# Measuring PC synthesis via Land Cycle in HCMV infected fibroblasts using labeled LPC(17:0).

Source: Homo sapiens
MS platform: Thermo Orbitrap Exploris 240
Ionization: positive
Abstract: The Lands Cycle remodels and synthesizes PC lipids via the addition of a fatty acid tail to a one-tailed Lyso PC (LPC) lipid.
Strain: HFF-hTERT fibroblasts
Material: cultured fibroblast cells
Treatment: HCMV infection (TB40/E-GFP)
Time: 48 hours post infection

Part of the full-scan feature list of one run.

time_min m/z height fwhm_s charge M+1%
11.55 705.5185 2.5e4 5 - -
11.56 1025.9579 4.2e4 6 1 89
11.56 430.9137 2.4e4 28 - -
11.57 302.3054 2.8e4 30 - -
11.58 769.6743 4.6e4 49 - -
11.58 360.3237 4.4e4 8 - -
11.58 902.8154 4.3e4 16 1 63
11.58 663.6114 3.1e4 11 - -
11.58 364.1602 2.7e4 13 - -
11.58 876.7998 2.5e4 5 - -
11.58 360.2076 2.5e4 12 - -
11.59 630.5579 2.6e4 7 - -
11.60 532.2752 2.6e4 11 - -
11.60 382.3163 2.6e4 56 - -
11.61 752.4010 2.6e4 8 - -
11.61 892.8326 2.5e4 13 - -
11.61 496.4206 2.5e4 6 - -
11.62 594.3597 3.4e4 39 - -
11.62 888.8028 3.1e4 11 - -
11.62 454.2276 2.6e4 6 - -
11.62 579.4024 2.4e4 6 - -
11.64 359.0284 2.5e4 9 - -
11.65 443.2985 2.8e4 9 - -
11.66 482.4051 3.5e4 96 - -
11.69 512.2640 4.7e4 40 - -
11.69 917.8349 3.5e4 11 - -
11.69 441.1886 2.8e4 90 - -
11.69 429.2401 2.7e4 13 - -
11.69 675.5082 2.6e4 14 - -
11.69 548.3946 2.5e4 5 - -
11.69 280.1624 2.5e4 3 - -
11.70 815.7099 4.5e4 9 - -
11.71 665.5692 3.1e4 10 1 54
11.71 763.2175 3.0e4 9 - -
11.72 614.1803 4.0e4 33 - -
11.72 236.1726 3.9e4 23 - -
11.72 834.7546 3.5e4 13 1 72
11.72 449.2728 3.0e4 48 - -
11.72 509.2120 2.6e4 12 - -
11.73 225.1962 5.3e4 19 - -
